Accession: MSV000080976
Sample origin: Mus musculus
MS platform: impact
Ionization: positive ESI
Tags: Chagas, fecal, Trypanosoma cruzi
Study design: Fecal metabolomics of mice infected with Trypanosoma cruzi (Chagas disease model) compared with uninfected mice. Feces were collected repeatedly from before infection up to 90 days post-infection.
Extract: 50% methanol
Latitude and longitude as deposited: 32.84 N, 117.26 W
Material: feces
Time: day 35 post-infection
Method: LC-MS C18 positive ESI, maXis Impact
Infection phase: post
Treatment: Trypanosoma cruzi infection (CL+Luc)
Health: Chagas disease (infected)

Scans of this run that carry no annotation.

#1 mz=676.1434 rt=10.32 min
99.085=37
115.079=38
117.095=89
157.126=43
175.137=72
233.179=46
361.224=44
380.249=45
389.253=70
395.254=45
409.271=39
419.264=67
424.275=47
424.777=31
438.291=51
447.294=100
453.296=53
467.310=36
477.305=63
482.318=55
505.336=76
511.338=36
535.347=58
540.358=32
563.378=67
593.387=47
621.419=67
651.432=59
672.791=64
673.122=90
673.458=52

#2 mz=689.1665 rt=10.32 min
99.085=37
115.080=32
117.095=100
133.090=34
157.127=38
175.137=71
186.129=32
233.178=37
347.207=37
380.250=36
388.246=42
389.254=71
405.248=49
409.270=51
417.267=55
438.290=43
446.288=72
447.295=96
463.289=53
467.311=44
475.309=70
475.811=35
496.334=33
504.330=49
505.335=85
521.333=40
533.349=39
562.371=35
563.375=73
579.372=41
621.420=73
637.415=54
679.461=77
686.793=59
687.128=62
687.463=67

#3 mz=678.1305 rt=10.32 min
117.096=7
157.126=3
175.137=5
233.179=4
313.204=4
361.223=4
366.234=3
380.249=5
389.254=7
395.254=5
409.271=6
419.263=7
424.275=7
438.290=6
447.295=9
453.297=7
453.797=4
467.311=5
467.814=3
477.306=6
482.316=8
482.818=4
496.332=4
505.336=7
511.337=4
535.346=4
540.359=4
563.378=7
593.387=5
621.420=7
651.429=7
675.195=5
675.448=4
678.130=100

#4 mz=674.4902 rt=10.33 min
99.084=28
115.080=28
117.095=73
157.127=34
175.137=57
233.179=35
361.221=44
366.232=31
380.250=40
389.253=68
395.254=40
409.270=45
419.264=62
424.275=51
438.291=46
447.296=100
453.296=51
453.797=28
467.312=37
477.306=55
482.317=49
482.819=30
496.332=35
505.337=67
511.338=45
535.346=42
540.358=39
563.378=61
593.389=54
621.420=69
651.430=52
672.788=61

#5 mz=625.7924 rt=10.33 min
117.095=36
157.107=14
157.126=11
175.137=26
186.129=18
233.178=18
313.201=26
331.212=26
342.224=15
351.228=20
371.244=24
380.249=35
380.751=14
389.254=73
390.257=15
409.270=47
409.772=21
429.284=14
438.291=59
438.793=25
447.296=100
448.297=21
467.312=46
467.812=21
496.331=31
496.834=13
503.321=12
505.337=79
506.339=20
525.354=22
525.857=11
554.373=17
563.377=72
564.380=21
621.420=84
622.422=26

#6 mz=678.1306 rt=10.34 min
117.095=7
157.126=4
175.137=4
313.203=3
361.224=5
366.233=4
380.248=5
389.255=7
395.255=5
409.270=6
419.264=7
424.276=7
438.292=6
438.795=3
447.296=9
453.297=7
453.798=4
467.311=5
477.305=6
482.316=6
482.820=3
496.333=4
505.336=8
511.338=5
525.352=3
535.349=5
540.360=4
563.378=7
593.388=6
621.421=7
651.430=6
678.131=100

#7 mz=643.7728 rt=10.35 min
117.096=5
175.137=3
331.211=3
351.229=3
373.243=3
375.237=4
380.250=3
389.254=6
402.262=4
409.268=4
431.283=6
433.279=4
438.292=5
447.294=7
460.305=4
467.312=4
489.324=3
491.321=4
496.329=3
505.338=7
549.361=4
563.378=6
607.405=5
621.419=6
641.925=15
642.175=19
643.774=100

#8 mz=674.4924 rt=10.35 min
115.080=30
117.096=77
157.127=38
175.137=72
233.179=36
313.200=32
361.222=48
366.234=38
380.248=43
389.255=75
395.255=50
409.270=56
419.264=73
424.275=63
438.291=52
447.297=100
453.295=71
453.798=33
467.312=51
477.307=67
482.317=62
496.333=34
505.338=86
511.336=47
511.840=28
525.354=31
535.347=48
540.359=43
563.380=78
593.389=54
621.421=81
651.431=64
672.792=36

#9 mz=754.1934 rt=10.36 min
87.049=37
99.085=67
115.080=44
117.096=100
133.090=32
157.126=55
175.137=87
186.129=26
233.178=52
389.254=42
409.271=26
425.267=33
433.279=25
438.291=29
447.295=53
454.285=32
467.312=30
479.287=26
483.307=44
505.338=44
512.331=29
541.350=27
563.376=61
570.368=28
595.369=25
621.421=59
653.409=33
665.447=26
679.462=51
711.455=38
723.484=25
737.503=58
750.502=54
750.835=73
751.174=90
751.505=50

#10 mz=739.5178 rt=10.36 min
87.049=13
99.085=21
115.080=19
117.096=49
133.090=16
157.127=27
175.137=45
233.179=23
389.256=17
419.266=13
432.273=16
438.291=13
446.288=16
447.295=22
453.296=14
461.295=13
475.307=17
490.314=14
491.321=13
505.337=22
519.335=15
535.347=14
563.380=15
593.389=14
621.422=19
665.444=15
679.458=18
695.455=14
709.473=15
723.488=14
735.825=23
736.163=73
736.498=100
736.832=61
737.168=28
737.503=33

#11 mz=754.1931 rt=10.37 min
87.049=32
99.086=55
115.080=35
117.095=100
133.090=43
157.126=50
173.102=26
175.137=93
177.118=24
186.129=30
233.179=39
363.203=27
380.248=25
389.253=41
396.245=27
409.269=30
425.265=26
438.290=33
447.295=55
454.287=28
483.307=35
505.335=43
512.329=36
541.352=35
563.377=49
570.370=32
595.368=29
621.420=47
653.409=36
679.461=52
711.451=34
737.503=52
750.502=57
750.837=66
751.173=63
751.510=34

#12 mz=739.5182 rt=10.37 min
87.049=19
99.085=27
115.080=30
117.095=79
133.091=24
157.126=34
175.137=57
233.179=32
389.252=24
432.275=24
433.280=18
435.259=19
447.295=35
461.294=25
463.292=18
467.311=18
490.314=22
491.321=20
505.338=37
519.338=25
563.378=29
607.401=19
621.421=28
637.414=18
651.431=19
667.427=23
679.462=31
695.457=18
709.470=22
725.466=21
735.825=39
736.163=78
736.496=100
736.833=49
737.165=29
737.503=51

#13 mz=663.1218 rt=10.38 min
99.084=3
117.095=6
157.126=3
175.137=5
233.178=2
313.201=3
351.229=3
373.241=3
375.238=4
380.248=4
389.254=7
402.262=4
409.269=4
431.283=5
433.279=6
438.290=3
447.294=7
460.304=5
467.313=4
489.325=5
491.322=5
505.338=6
518.346=4
547.360=3
549.362=4
563.379=7
607.405=5
621.418=6
622.424=3
663.121=100

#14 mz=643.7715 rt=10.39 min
117.095=10
175.137=5
233.179=4
313.201=5
331.212=5
351.228=4
371.245=4
380.250=6
389.255=10
402.260=4
409.271=9
431.284=4
433.280=4
438.290=10
438.793=4
447.296=17
460.305=5
467.312=5
489.323=4
496.335=6
505.339=14
549.364=5
563.377=13
607.403=4
621.419=12
641.928=26
642.177=32
643.774=100

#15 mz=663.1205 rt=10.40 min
115.080=2
117.095=6
157.126=3
175.137=4
313.202=3
351.229=2
371.242=3
373.241=3
375.237=4
380.249=4
389.254=6
402.262=5
402.762=2
409.268=4
431.282=5
431.785=3
433.280=6
438.291=4
447.296=8
460.304=5
460.804=2
467.310=4
489.325=5
491.321=4
505.337=6
518.345=3
549.363=4
563.378=6
607.404=5
621.419=6
663.120=100

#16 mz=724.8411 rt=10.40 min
87.049=16
99.084=18
115.080=16
117.096=44
157.126=21
175.137=30
186.128=13
233.179=20
389.253=19
391.234=12
409.269=13
410.264=12
419.263=14
424.274=13
433.279=12
447.295=22
453.299=12
468.304=16
475.307=12
477.306=14
482.316=12
497.324=15
505.337=22
535.346=14
563.377=19
607.402=12
621.419=22
651.430=16
679.461=19
681.443=16
709.467=14
721.486=75
721.821=100
722.157=57
722.489=36
722.824=14

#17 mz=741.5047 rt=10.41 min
99.085=4
115.080=3
117.095=8
133.090=3
157.126=4
175.137=6
186.128=3
233.178=4
380.247=3
389.253=6
403.252=4
409.270=4
432.273=6
435.257=3
438.290=4
439.282=3
447.296=7
461.294=5
467.311=4
490.314=6
490.815=3
496.329=3
505.334=6
519.336=5
548.359=5
563.380=6
577.378=4
606.397=3
621.419=5
667.425=3
679.460=5
723.488=3
725.467=4
737.503=5
738.507=3
741.504=100

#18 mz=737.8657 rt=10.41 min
99.085=36
115.080=27
117.096=91
133.090=29
151.090=30
157.127=49
175.137=66
233.178=39
377.217=26
380.250=30
389.252=42
403.253=31
409.271=35
432.273=45
433.278=26
435.259=30
438.290=32
447.294=47
461.294=38
467.310=32
490.316=41
491.318=28
493.299=26
496.331=31
505.337=48
519.335=38
548.355=39
563.378=49
577.377=28
621.419=45
667.426=31
679.462=54
725.468=35
735.490=69
735.826=100
736.160=92

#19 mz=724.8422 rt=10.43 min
87.049=25
99.085=39
115.080=31
117.095=92
157.127=45
175.137=66
233.178=39
380.248=24
389.255=44
391.232=36
409.271=27
410.261=33
438.288=26
439.280=30
447.294=49
449.274=28
453.296=25
467.310=29
468.300=40
497.323=32
505.335=46
526.344=31
555.365=25
563.379=41
565.357=26
607.402=24
621.420=51
623.398=32
679.461=52
681.442=29
709.469=27
721.150=32
721.488=81
721.821=100
722.155=56
722.490=36

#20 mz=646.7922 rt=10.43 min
115.079=7
117.095=23
157.108=7
157.127=8
175.136=20
233.179=9
313.201=14
331.212=12
351.228=9
371.244=10
380.248=16
389.254=30
409.270=20
409.770=9
438.292=22
438.793=15
447.294=45
448.298=11
467.311=21
467.817=11
496.332=17
496.834=9
503.320=7
505.336=34
506.340=8
525.353=11
554.373=9
563.378=35
564.384=10
621.420=34
622.426=12
643.438=52
643.773=100
644.107=46
644.441=23
644.778=10

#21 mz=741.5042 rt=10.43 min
99.085=4
117.095=6
133.090=4
151.090=4
157.126=4
175.137=5
186.128=3
233.178=4
374.230=3
377.217=4
389.253=5
403.252=6
409.269=4
432.272=5
433.278=3
435.258=3
438.290=5
447.294=7
461.293=6
467.312=4
490.315=6
490.817=3
505.336=6
519.333=6
519.839=3
548.356=5
563.378=6
577.379=4
609.385=3
621.418=7
667.424=4
679.461=7
725.471=4
737.503=7
738.506=3
741.504=100

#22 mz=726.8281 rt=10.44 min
99.085=4
117.095=8
133.090=3
157.126=4
175.137=6
233.178=3
380.250=3
381.239=3
389.254=6
391.233=3
402.263=3
409.269=4
410.262=5
433.279=3
438.290=5
439.281=6
446.289=4
447.295=7
449.273=3
467.309=4
468.302=5
475.309=3
482.315=3
496.332=3
497.323=5
505.335=6
526.345=4
555.364=4
563.378=6
584.385=3
621.420=5
623.401=3
679.462=6
681.442=4
723.487=4
726.828=100

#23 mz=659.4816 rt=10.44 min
117.095=87
157.127=33
175.137=64
186.128=35
233.178=40
313.200=36
371.244=36
373.242=35
375.238=58
380.249=49
389.254=88
402.261=64
409.270=57
431.281=70
431.784=34
433.280=79
438.290=58
447.294=100
460.306=63
460.806=34
467.310=50
489.324=62
491.322=70
496.333=47
505.335=90
518.343=39
547.367=31
549.363=61
563.379=77
607.405=68
621.419=87
656.686=35

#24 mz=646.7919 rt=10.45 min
115.080=20
117.095=54
157.108=18
157.126=17
175.137=37
233.179=20
313.201=34
331.212=24
351.226=19
371.244=24
380.249=31
380.750=17
389.254=72
409.269=49
409.771=21
429.285=17
438.291=48
438.793=27
447.294=100
448.297=21
467.311=52
467.812=26
496.332=35
496.833=19
505.337=82
506.337=19
525.353=24
554.374=19
563.378=69
564.380=21
621.419=81
622.422=27
643.435=50
643.771=66
644.105=47
644.440=21

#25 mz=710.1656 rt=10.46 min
87.049=19
99.084=18
108.090=14
115.079=17
117.095=49
157.126=20
175.137=35
233.178=20
388.246=13
389.253=23
405.249=19
409.270=13
417.266=17
419.262=14
438.289=14
446.287=23
447.295=29
463.289=19
467.311=15
475.310=16
504.333=21
505.336=30
521.331=16
533.349=15
563.377=26
579.371=16
621.419=28
637.411=18
651.434=13
679.461=24
695.455=22
706.812=66
707.147=100
707.480=57
707.815=23
708.147=15

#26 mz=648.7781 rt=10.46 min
117.095=7
157.108=3
175.136=7
186.128=4
233.179=4
313.201=5
331.211=5
342.223=3
351.227=5
371.242=6
380.249=10
380.750=3
389.253=12
390.256=3
409.269=12
409.770=5
429.284=3
438.291=12
438.792=5
447.294=16
448.298=4
467.311=11
467.813=5
496.331=9
496.834=4
503.320=3
505.336=14
506.340=4
525.354=5
525.856=3
554.372=5
563.377=13
564.380=4
621.419=15
622.420=5
648.778=100

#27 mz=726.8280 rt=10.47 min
99.084=4
115.080=3
117.095=7
133.090=3
157.127=4
175.137=5
380.248=3
381.239=4
389.252=5
391.232=4
409.270=5
410.260=5
438.289=5
439.281=7
446.287=3
447.294=7
449.274=4
467.309=5
468.300=6
468.801=3
496.331=3
497.324=6
497.823=3
504.330=3
505.335=6
526.343=5
526.844=3
555.364=4
563.377=6
565.356=3
584.386=3
621.419=7
623.401=3
679.462=7
681.441=4
726.828=100

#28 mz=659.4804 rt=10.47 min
99.085=32
117.095=81
157.126=41
175.137=66
233.178=36
313.201=33
373.242=46
375.237=59
380.248=49
389.253=75
402.262=52
409.269=60
431.282=74
431.783=37
433.279=81
438.291=55
447.294=97
460.304=61
467.313=49
489.323=57
491.321=70
496.330=34
505.336=100
518.343=39
525.354=29
547.366=36
549.362=57
563.376=78
607.402=69
621.418=81
656.435=44
656.687=57
656.934=53
657.187=31

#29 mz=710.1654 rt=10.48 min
87.049=34
99.085=42
115.080=44
117.095=96
157.126=46
175.137=72
233.178=39
347.205=31
380.249=31
388.246=30
389.253=64
405.247=40
409.269=43
417.267=44
438.289=37
446.288=46
447.294=81
463.290=46
467.312=41
475.310=44
491.319=32
504.328=43
505.336=74
521.331=37
533.350=34
562.368=33
563.377=67
579.370=35
621.419=66
637.413=44
679.458=66
695.457=58
706.808=68
707.145=100
707.480=60
707.815=32

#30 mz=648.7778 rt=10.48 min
117.095=7
157.107=3
175.137=5
186.128=4
233.178=3
313.202=5
331.213=4
342.222=3
351.228=4
371.243=5
380.249=8
380.751=3
389.253=12
390.258=3
409.269=10
409.771=5
429.285=3
438.290=11
438.792=5
447.294=16
448.298=4
467.311=10
467.812=6
496.333=7
496.833=4
505.336=13
506.339=4
525.352=6
525.854=4
554.374=3
563.379=11
564.382=4
621.420=13
622.422=5
645.680=3
648.778=100

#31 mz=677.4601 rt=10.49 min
99.084=3
117.095=7
157.125=3
175.137=5
313.201=3
361.221=4
375.238=3
380.248=3
389.254=5
395.255=4
409.270=4
419.264=5
424.274=5
438.292=5
447.294=7
453.295=6
460.301=3
467.311=5
477.304=5
482.316=5
491.322=3
496.329=3
505.335=7
511.337=3
535.346=4
540.359=4
563.377=6
593.387=4
621.417=6
651.428=5
677.461=100

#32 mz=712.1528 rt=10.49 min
99.085=3
115.079=3
117.095=7
157.127=4
175.137=5
233.177=3
380.249=4
388.245=4
389.252=5
405.248=4
409.268=5
417.266=5
431.281=3
438.291=5
438.791=3
446.288=6
447.294=9
453.294=3
463.290=5
467.312=5
475.309=5
475.810=3
496.333=3
504.329=5
505.335=8
521.330=3
525.353=3
533.348=5
562.371=4
563.376=6
621.419=6
637.412=4
679.458=6
695.457=5
709.472=3
712.152=100

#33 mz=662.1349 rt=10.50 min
99.085=29
117.095=70
157.126=33
175.137=53
331.211=28
351.229=28
373.240=38
375.236=45
380.248=35
389.252=66
402.261=51
409.269=45
431.281=63
433.278=73
438.289=52
447.294=100
460.304=55
460.803=27
467.312=43
489.322=59
491.319=68
496.331=34
505.335=91
518.345=32
547.360=27
549.361=61
563.377=75
607.404=62
621.418=70

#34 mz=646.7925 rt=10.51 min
99.085=16
117.095=44
157.109=16
157.125=18
175.137=37
186.128=21
233.178=20
313.202=28
331.212=23
351.227=23
371.243=25
380.249=41
380.750=19
389.253=69
390.257=15
409.269=51
409.771=27
429.285=19
438.290=58
438.792=29
447.295=100
448.298=24
467.311=53
467.812=29
496.332=40
496.835=22
505.336=87
506.340=26
525.353=25
525.855=17
554.372=19
563.378=73
564.382=21
621.419=86
622.421=31

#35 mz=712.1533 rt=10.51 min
99.085=4
117.095=7
157.126=4
175.137=4
186.129=3
233.178=4
313.201=3
347.207=3
380.249=4
388.246=5
389.254=6
405.248=4
409.269=5
409.771=3
417.267=5
438.291=5
446.288=7
446.789=3
447.294=8
463.290=3
467.312=5
475.309=7
475.809=3
496.332=4
504.330=6
505.336=7
521.330=3
533.350=5
562.371=4
563.376=6
579.373=3
621.419=6
637.417=4
679.461=6
695.456=5
712.153=100

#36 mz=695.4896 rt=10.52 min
99.085=20
115.079=17
117.096=44
157.126=30
175.136=36
186.128=17
233.178=22
361.223=21
380.250=20
389.253=27
395.253=23
409.270=26
419.264=32
424.277=26
438.290=24
447.294=42
453.297=31
467.311=24
477.306=29
482.315=33
505.336=33
511.338=22
535.346=28
540.359=20
563.378=36
593.388=29
621.419=35
648.444=16
651.431=31
679.461=33
680.461=15
692.138=63
692.472=100
692.805=58
693.142=27
693.473=17

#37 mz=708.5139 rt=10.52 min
99.085=42
115.080=35
117.095=94
157.126=48
175.137=82
186.129=35
233.178=43
371.244=34
380.250=47
388.247=53
389.254=75
405.249=59
409.268=51
417.268=60
438.289=63
446.288=74
447.294=100
463.289=51
467.312=44
475.309=73
475.810=35
496.331=39
504.329=70
505.336=91
521.332=42
533.350=52
562.371=43
563.377=66
579.372=49
621.419=75
637.412=54
679.460=79
695.456=66
706.142=42
706.473=47
706.810=60

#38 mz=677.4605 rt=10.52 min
87.049=4
99.085=4
115.080=6
117.096=12
157.126=5
175.137=8
233.179=5
371.245=5
373.241=4
380.250=5
389.252=8
395.252=5
402.265=5
409.267=5
419.262=5
424.273=4
431.281=5
433.278=5
438.292=6
447.296=12
453.295=6
460.305=5
467.311=5
489.320=4
496.330=6
505.334=9
563.378=7
607.402=5
621.416=9
665.441=5
677.461=100

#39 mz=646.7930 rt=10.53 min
117.095=46
157.108=15
157.126=18
175.137=34
186.129=22
233.178=22
313.202=26
331.212=25
351.229=21
371.244=22
380.250=38
380.752=15
389.254=73
390.257=16
409.270=49
409.773=25
429.283=17
438.291=57
438.793=26
447.295=100
448.298=24
467.312=52
467.813=27
496.333=39
496.835=23
505.337=86
506.340=24
525.354=28
525.857=17
554.375=17
563.379=79
564.382=26
621.419=93
622.422=30

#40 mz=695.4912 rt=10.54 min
87.049=30
115.080=40
117.095=99
157.126=39
175.137=75
186.128=36
233.178=46
361.222=47
366.233=32
380.250=31
389.253=66
395.254=45
409.270=45
419.265=61
424.275=60
438.291=50
447.295=92
453.295=71
467.311=45
477.306=66
482.319=54
496.333=43
505.336=86
511.337=46
535.348=54
540.357=33
563.379=62
593.389=49
621.419=81
651.431=61
679.462=87
680.466=34
692.136=52
692.470=100
692.805=55
